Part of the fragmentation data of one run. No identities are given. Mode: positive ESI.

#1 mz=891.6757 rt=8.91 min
(146.9767 23) (161.0632 14) (184.0185 15) (184.0705 22) (195.0657 17) (226.9588 21) (267.2658 17) (305.9629 15) (313.2764 14) (324.1987 15) (340.1230 16) (380.6819 18) (399.3310 15) (415.3043 16) (427.3239 17) (469.3677 15) (519.3924 14) (539.3356 19) (588.2618 16) (663.4905 14) (722.5187 20) (754.5029 15) (762.5543 16) (792.6516 17) (835.6304 15) (887.6172 16) (888.5621 17) (888.6300 17) (889.4686 23) (889.5489 28) (889.5994 55) (891.6682 999)

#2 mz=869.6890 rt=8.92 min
(147.1190 43) (215.1837 50) (253.1982 59) (255.2104 57) (269.1847 63) (269.2277 44) (271.2068 143) (272.2096 45) (273.2205 102) (299.2267 52) (363.3038 75) (365.3082 42) (379.3013 126) (380.2946 43) (381.3146 594) (382.3184 201) (383.3308 80) (397.3054 62) (399.3246 999) (400.3279 239) (401.3350 81) (417.3300 84) (779.6272 72) (780.6375 53) (797.6387 145) (798.6522 68) (815.6398 71) (816.6708 74)

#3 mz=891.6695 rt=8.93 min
(175.0785 12) (184.0701 20) (277.2085 12) (278.1671 13) (284.9681 13) (294.1162 13) (354.1198 14) (365.2289 16) (380.0132 12) (399.3209 13) (411.3424 12) (413.2638 13) (416.3089 16) (422.2701 12) (427.3234 17) (469.3559 12) (581.3320 14) (603.4210 16) (621.4426 19) (632.4711 14) (645.3951 12) (662.5098 13) (762.5340 14) (822.5648 14) (863.5248 16) (888.5623 14) (889.5072 21) (889.5781 58) (889.6597 18) (891.6655 999)

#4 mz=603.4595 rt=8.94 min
(111.1248 50) (135.0049 51) (209.1165 58) (237.2265 65) (289.1790 67) (290.1745 67) (291.1970 410) (292.1612 96) (292.1988 88) (309.1536 64) (313.2521 106) (313.2744 140) (319.2278 72) (320.2208 60) (321.2211 63) (334.1532 49) (335.2260 45) (347.2161 134) (349.2279 138) (375.2560 52) (601.3959 143) (601.4415 154) (601.5338 81) (603.4534 999)

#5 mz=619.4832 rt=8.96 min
(289.9455 74) (290.9279 66) (291.9393 56) (323.2104 96) (329.9594 70) (331.9434 87) (333.9668 50) (349.9630 69) (351.1974 69) (351.2508 263) (351.9585 118) (352.2465 61) (354.9491 66) (371.9479 72) (373.9668 90) (391.9564 63) (393.9700 121) (413.9583 66) (415.9781 136) (455.9859 130) (475.9423 82) (475.9968 216) (477.9348 100) (477.9862 283) (478.9933 82) (493.9985 84) (540.0052 999) (540.9849 69) (541.0137 72) (558.0164 223) (616.4266 55) (616.4609 51) (617.3530 54) (617.4039 87) (617.4516 273) (619.4849 723)

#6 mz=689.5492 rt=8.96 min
(184.0750 999) (185.0806 44) (687.5029 63)

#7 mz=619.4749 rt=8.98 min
(204.9771 95) (269.9422 97) (287.9508 121) (290.9265 109) (291.2008 87) (293.2124 98) (309.9377 85) (313.2732 94) (323.2199 744) (324.2211 179) (331.9529 90) (349.2344 113) (351.2177 124) (351.2503 475) (351.9395 115) (351.9635 131) (354.9447 92) (393.9631 309) (413.9597 185) (415.9764 257) (416.9325 82) (455.9549 97) (455.9948 100) (457.0017 84) (457.9780 107) (475.9986 201) (477.9901 362) (539.9269 115) (540.0001 999) (541.0002 82) (558.0214 343) (602.0073 97) (616.4641 135) (617.3885 140) (617.4676 649) (619.4791 746)

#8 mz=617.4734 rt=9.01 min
(136.0833 84) (165.1607 58) (241.0927 51) (263.1143 51) (307.2300 81) (313.2776 90) (321.1815 87) (321.2084 257) (322.2121 72) (323.2199 559) (325.1349 54) (325.1895 84) (335.1853 51) (336.1947 51) (339.2248 71) (347.2204 59) (349.1804 99) (349.2327 245) (350.2420 63) (351.2063 103) (351.2499 210) (352.2513 146) (363.2279 56) (372.2065 56) (413.9831 78) (415.9632 51) (469.3356 88) (469.3663 83) (491.2531 51) (540.0026 92) (558.0125 51) (583.3930 77) (614.4927 62) (615.3851 56) (615.4531 170) (617.4728 999)

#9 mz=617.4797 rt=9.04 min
(104.1159 65) (141.0562 84) (142.9453 56) (161.1516 52) (211.0645 55) (237.1185 50) (247.0566 54) (250.1774 57) (253.1266 62) (264.1128 48) (288.1958 47) (305.2056 91) (313.2704 50) (318.2047 49) (319.2281 87) (321.2020 253) (323.1982 202) (324.2306 54) (327.2755 60) (335.1692 48) (338.0562 49) (347.2605 74) (349.2348 131) (350.2546 49) (351.2494 60) (353.2626 66) (393.9776 59) (475.9662 57) (478.0030 103) (536.3270 58) (539.9864 69) (575.4137 52) (615.3885 107) (615.4617 129) (617.4707 999)

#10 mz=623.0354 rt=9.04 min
(216.9232 59) (257.2433 60) (267.9425 79) (269.9380 100) (270.9055 69) (287.9474 67) (289.9413 134) (322.2289 60) (329.9560 67) (331.9549 228) (332.9452 66) (340.3618 103) (351.9637 82) (353.9618 74) (354.9404 75) (369.9767 59) (373.9645 115) (391.9797 140) (393.9744 155) (413.9851 270) (415.9702 151) (455.9921 305) (456.9931 60) (457.9898 79) (475.9955 216) (477.9930 429) (493.9969 77) (520.0115 69) (540.0104 918) (540.9975 87) (558.0151 318) (619.4923 62) (620.5087 64) (621.4051 130) (621.4788 164) (623.0283 999)

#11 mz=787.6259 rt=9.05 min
(184.0743 999) (185.0798 85) (405.3131 730) (406.3167 264) (423.3227 196) (424.3299 61)

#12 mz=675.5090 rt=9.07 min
(123.0435 50) (184.0749 999) (199.1417 41) (203.0854 44) (226.9459 41) (333.1925 66) (337.2349 59) (349.2329 71) (351.2452 43) (353.2876 42) (361.2370 46) (362.2220 46) (363.2395 73) (364.2046 44) (365.2316 75) (367.2672 42) (379.2509 100) (393.2272 43) (401.3151 40) (421.2582 79) (577.3694 49) (617.4788 42) (635.4753 54) (673.2980 45) (673.4121 97) (673.5091 390) (675.5100 570)

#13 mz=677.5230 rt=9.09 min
(123.1185 45) (165.0914 42) (184.0748 999) (186.0789 67) (197.1956 40) (200.9653 61) (203.0694 40) (217.0967 51) (319.1742 41) (333.2418 48) (337.2322 51) (339.2210 42) (340.2542 51) (351.2161 41) (365.2328 70) (367.2491 65) (393.2730 46) (397.3215 44) (421.2523 55) (428.3119 49) (435.1951 45) (452.8354 51) (603.4443 43) (610.4265 41) (645.4620 53) (674.5132 94) (675.3580 63) (675.4112 111) (675.5178 458)

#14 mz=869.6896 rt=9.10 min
(143.0965 99) (159.9796 67) (163.1515 98) (179.1484 87) (184.0778 173) (191.1428 78) (226.9410 80) (233.1934 75) (251.1812 133) (253.1971 110) (271.2031 179) (301.2504 88) (363.2875 81) (381.2319 96) (381.3110 595) (382.3175 187) (383.3242 85) (393.2729 71) (398.3059 105) (399.3235 999) (400.3243 330) (417.3233 68) (489.2015 64) (604.4525 74) (633.4930 76) (779.6350 91) (797.6462 96) (798.6115 108) (798.6696 120) (799.6600 70) (815.6458 80) (834.6787 86) (866.5831 80) (867.5206 102) (867.5901 120) (867.6628 83)

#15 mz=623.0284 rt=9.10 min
(245.9470 95) (250.9126 85) (269.9331 82) (270.0078 83) (288.9448 80) (289.9427 108) (290.9124 81) (321.2412 77) (329.9584 105) (331.9588 114) (333.9573 113) (349.9586 122) (351.9604 150) (353.9401 137) (373.9546 95) (393.9631 306) (395.9710 120) (413.9800 251) (415.9572 155) (455.9860 267) (457.9783 92) (475.9876 145) (477.9909 458) (478.9960 110) (493.9737 98) (539.9160 184) (540.0122 999) (540.9564 114) (541.0121 116) (557.9336 86) (558.0123 343) (619.4746 90) (620.4812 103) (621.3153 103) (621.3831 147) (621.4686 352)

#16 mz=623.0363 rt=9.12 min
(125.9955 70) (227.9899 51) (265.2145 47) (269.9352 52) (274.9448 69) (287.9591 47) (293.2097 51) (311.9526 70) (331.9561 122) (340.3434 57) (349.9725 70) (351.9203 50) (351.9604 117) (353.9549 59) (393.9597 83) (413.9822 174) (415.9688 125) (416.9250 58) (455.9799 128) (457.9917 63) (475.9433 71) (475.9919 206) (477.9855 306) (478.9991 81) (539.8516 75) (540.0072 999) (541.0161 113) (557.9311 48) (558.0164 250) (619.4548 113) (620.4444 145) (620.4978 48) (621.3408 51) (621.4264 89) (621.4810 220) (623.0317 794)

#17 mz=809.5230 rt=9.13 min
(104.1063 58) (146.9839 106) (163.0480 40) (164.9954 40) (184.0325 77) (184.0770 999) (185.0733 68) (226.9371 55) (305.9745 77) (306.9680 50) (390.2314 45) (473.3132 105) (535.3718 40) (603.5381 42) (605.4744 65) (625.4888 56) (625.5296 59) (694.5386 51) (711.5386 165) (712.5612 89) (713.5572 44) (727.5449 65) (729.4434 71) (729.5649 628) (730.5662 350) (731.5555 47) (749.5142 60) (750.5370 55) (775.5699 58) (805.5325 65) (805.6006 76) (806.5655 88) (807.4666 69) (807.5590 62) (807.5923 93)

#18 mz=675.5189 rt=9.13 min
(158.9687 59) (177.0182 63) (184.0751 999) (184.8989 52) (185.0832 56) (185.1232 50) (198.9758 45) (313.2733 54) (317.1675 45) (348.1778 44) (351.2499 47) (360.0190 52) (365.2169 80) (379.2570 81) (380.2435 49) (391.2459 104) (393.2169 60) (467.3822 47) (605.4642 51) (673.3898 69) (673.4684 208) (673.5126 114) (675.5140 401)

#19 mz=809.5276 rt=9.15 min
(146.9809 89) (184.0740 582) (185.0802 51) (305.9904 43) (380.3148 61) (455.3062 49) (625.5040 47) (625.5396 55) (711.5578 412) (712.4763 57) (712.5428 121) (713.5441 54) (727.5524 56) (729.5626 999) (730.4622 51) (730.5605 335) (731.5413 111) (731.6043 45) (732.5839 47) (805.4783 55) (805.5275 83) (805.5811 60) (806.5708 135) (807.6096 78)

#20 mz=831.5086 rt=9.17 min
(142.9453 60) (150.0090 17) (177.0204 19) (184.0777 229) (185.1417 18) (216.8922 24) (235.0711 23) (311.2934 21) (334.1980 19) (345.1841 18) (351.2474 21) (378.2654 21) (379.2782 18) (431.2733 18) (446.1314 19) (575.2366 18) (575.2963 24) (576.2678 20) (590.4498 18) (643.4845 18) (659.5370 20) (661.5103 19) (711.5065 22) (711.5749 34) (712.5601 31) (737.4628 19) (753.5648 76) (755.5781 73) (827.5841 17) (828.5438 18) (828.6048 28) (829.4113 25) (829.4954 48) (829.5876 76) (829.6629 41) (831.5059 999)

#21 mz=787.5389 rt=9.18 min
(109.1043 48) (141.0945 46) (160.1332 58) (161.1344 45) (175.1512 52) (184.0304 109) (184.0744 999) (185.0676 109) (213.1632 68) (231.1904 54) (232.9158 44) (253.1633 48) (253.1966 179) (254.1967 45) (281.2268 117) (283.1575 48) (301.2269 62) (361.2863 45) (375.1695 45) (379.2917 92) (397.3073 378) (398.3176 80) (415.2884 70) (485.2216 45) (522.3209 45) (635.2673 53) (635.5165 90) (653.4853 45) (653.5476 201) (654.5507 70) (657.4246 57) (784.4702 55) (784.5269 45) (785.4761 74) (785.5450 153) (785.5992 117)

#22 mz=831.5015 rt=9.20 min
(124.9827 13) (142.9003 13) (142.9403 74) (146.9882 23) (173.1403 14) (184.0739 194) (203.1302 13) (226.9580 16) (281.1208 13) (292.9410 16) (293.1270 14) (397.3168 16) (421.1853 13) (487.3924 18) (532.3646 20) (575.2656 33) (576.2484 20) (646.5132 16) (660.5460 16) (663.4741 15) (711.5590 38) (712.5496 33) (737.4862 14) (737.5648 35) (755.4186 14) (755.5386 43) (755.5834 100) (827.4552 15) (827.6351 16) (828.5052 16) (828.5663 21) (829.4119 16) (829.4888 36) (829.5395 30) (829.5912 41) (831.5053 999)

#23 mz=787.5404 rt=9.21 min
(141.0959 58) (184.0746 999) (185.0733 62) (213.1659 62) (227.1842 44) (253.1967 129) (255.2064 54) (281.2122 51) (295.2438 68) (319.2450 41) (361.2873 59) (379.2867 111) (397.2955 71) (653.5486 81) (654.5656 71) (731.4974 54) (785.5811 94) (787.5329 90)

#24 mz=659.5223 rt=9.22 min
(134.9833 50) (191.0279 56) (196.1502 56) (216.9243 57) (270.9798 71) (293.2007 66) (301.1422 59) (313.0353 48) (313.2860 75) (319.2116 84) (321.2287 120) (330.0343 49) (337.2349 99) (337.2726 53) (340.2838 49) (351.2416 92) (365.1854 84) (365.2131 57) (375.2148 58) (377.2664 108) (378.2414 54) (378.2762 114) (405.2644 72) (407.2798 70) (593.2496 76) (629.3958 57) (629.4661 55) (656.4390 48) (657.3293 105) (657.3715 91) (657.4217 136) (657.5056 595) (659.5135 999)

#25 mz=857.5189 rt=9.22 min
(142.9414 120) (144.9238 42) (184.0770 107) (246.0141 40) (420.3263 39) (427.1760 41) (441.2261 55) (575.1745 39) (575.2691 70) (586.3336 39) (659.5070 41) (671.6133 43) (689.5206 46) (738.5563 46) (787.5035 41) (798.5157 60) (802.2443 38) (853.4321 39) (853.6191 64) (854.4667 46) (854.6658 45) (854.7177 43) (855.2035 384) (855.4910 52) (855.5920 72) (857.5215 999)

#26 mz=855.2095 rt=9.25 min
(184.0770 24) (223.0614 9) (225.0471 9) (226.9525 16) (285.0157 14) (287.0171 13) (297.0724 9) (299.0630 25) (301.0564 8) (303.0147 9) (355.0330 12) (355.0768 23) (356.0760 15) (357.0567 20) (358.0672 10) (359.0312 23) (360.0262 8) (361.0233 14) (362.0209 8) (371.1016 8) (374.0985 8) (549.3835 8) (669.4518 7) (670.5982 9) (737.5415 10) (737.5872 12) (738.5771 7) (771.5676 10) (852.5828 7) (853.5662 12) (853.6855 18) (855.2073 999)

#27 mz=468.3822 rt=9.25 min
(212.1450 999) (213.1469 152) (230.1512 197) (468.3855 185)

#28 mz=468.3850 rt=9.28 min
(170.0985 65) (212.1451 999) (213.1512 147) (230.1551 336) (468.3825 177)

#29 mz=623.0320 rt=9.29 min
(146.0867 74) (255.0783 82) (257.0803 90) (287.9467 235) (289.9431 194) (289.9991 74) (291.9383 118) (331.9570 205) (333.9523 123) (334.9204 138) (337.9747 75) (350.9603 90) (352.9415 77) (353.9526 76) (391.9721 128) (393.9655 113) (393.9832 172) (413.9701 90) (415.9568 102) (453.2173 76) (455.9692 141) (456.0005 97) (457.9953 97) (475.9946 221) (477.9090 82) (477.9964 266) (496.0133 84) (540.0095 999) (540.9938 94) (558.0115 378) (619.5110 74) (620.4788 191) (621.3682 90) (621.4080 82) (621.4662 89) (623.0311 962)

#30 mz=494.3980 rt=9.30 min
(170.1019 59) (212.1442 999) (213.1517 96) (230.1556 233) (336.8013 44) (494.3920 109)

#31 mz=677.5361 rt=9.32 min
(184.0750 999) (191.0701 135) (221.0760 128) (239.2391 130) (269.9866 148) (295.1547 143) (297.1838 156) (307.1138 137) (313.2702 131) (351.2550 192) (365.1349 165) (365.2422 285) (365.2657 340) (421.2684 218) (421.2947 223) (674.4842 152) (675.1290 130) (675.5060 648)

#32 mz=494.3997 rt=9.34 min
(168.0673 46) (171.1038 44) (184.8962 43) (190.9074 46) (193.0667 45) (212.1080 86) (212.1443 999) (213.1445 119) (230.1466 170) (231.1575 59) (329.0936 52) (336.8096 54) (341.9094 43) (354.7978 68) (408.7635 65) (494.4016 244)

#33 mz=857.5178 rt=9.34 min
(184.0699 217) (185.0597 66) (224.1092 58) (226.9511 88) (307.2256 55) (361.9868 62) (415.2765 54) (607.3014 59) (633.5131 68) (740.5021 54) (787.4599 55) (796.4959 68) (853.6492 80) (854.5593 54) (854.6653 74) (855.1501 223) (855.2091 579) (855.5095 54) (855.6064 102) (857.5139 999)

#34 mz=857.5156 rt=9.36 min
(107.9775 47) (142.9359 53) (158.9635 71) (184.0765 148) (195.0092 48) (217.1625 50) (226.9606 54) (352.1320 49) (462.2906 69) (575.2636 62) (575.3538 50) (615.5170 62) (633.5049 47) (769.4973 48) (853.6082 52) (853.7009 66) (854.6497 61) (855.2105 242) (855.5244 54) (855.5806 80) (855.7016 80) (857.5174 999)

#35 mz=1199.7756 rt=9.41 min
(219.1858 37) (415.2092 33) (619.2964 33) (1197.7506 57) (1199.7777 999)

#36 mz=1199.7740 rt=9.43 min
(219.1697 67) (993.6009 53) (1199.7721 999)

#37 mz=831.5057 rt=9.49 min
(144.9342 77) (184.0714 339) (216.9298 57) (226.9507 69) (267.1089 61) (268.8551 54) (410.8946 52) (473.3035 55) (575.1363 107) (575.1733 69) (575.2706 230) (576.2471 87) (633.5052 61) (661.5096 84) (711.5289 57) (737.5374 59) (755.4731 53) (755.5629 103) (774.4918 59) (827.5998 64) (831.4994 999)

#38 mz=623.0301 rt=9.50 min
(158.9627 89) (209.9415 67) (210.9304 66) (226.9523 82) (257.1054 103) (287.9412 74) (289.9568 112) (291.9358 72) (303.0853 63) (311.2911 76) (311.9543 74) (333.9456 78) (353.9625 98) (393.9584 144) (413.9758 116) (415.9495 185) (416.9569 67) (455.9753 204) (457.9820 122) (475.9826 141) (477.9877 312) (539.8484 72) (539.9035 77) (540.0092 999) (540.9973 184) (558.0150 208) (558.9779 63) (559.0274 104) (567.3281 77) (602.0324 73) (619.4884 81) (620.4461 129) (620.5152 172)

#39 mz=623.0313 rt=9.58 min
(158.9661 125) (216.9264 97) (226.9543 111) (247.1442 93) (266.9247 88) (291.9377 114) (305.1028 88) (311.2732 85) (311.3043 85) (317.9552 82) (331.9486 190) (332.9455 94) (333.9468 164) (336.9695 82) (360.9595 92) (373.7723 94) (373.9551 145) (393.9692 218) (413.9594 189) (416.9655 83) (455.9884 263) (456.0302 86) (457.9494 94) (475.9946 146) (477.9850 303) (494.0068 173) (495.9460 89) (539.9024 85) (540.0100 999) (541.0012 180) (553.4111 83) (557.9579 110) (558.0005 102) (619.4984 91) (620.5460 126) (623.0336 980)

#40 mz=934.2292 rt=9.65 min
(226.9478 52) (930.2258 759) (931.0269 58) (931.2197 999) (932.0657 71) (932.2257 642) (934.2271 227)

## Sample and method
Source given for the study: animalia
MS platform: maXis
Preparation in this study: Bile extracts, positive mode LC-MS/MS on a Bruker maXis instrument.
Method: positive mode LC-MS/MS, maXis
Material: bile
Study: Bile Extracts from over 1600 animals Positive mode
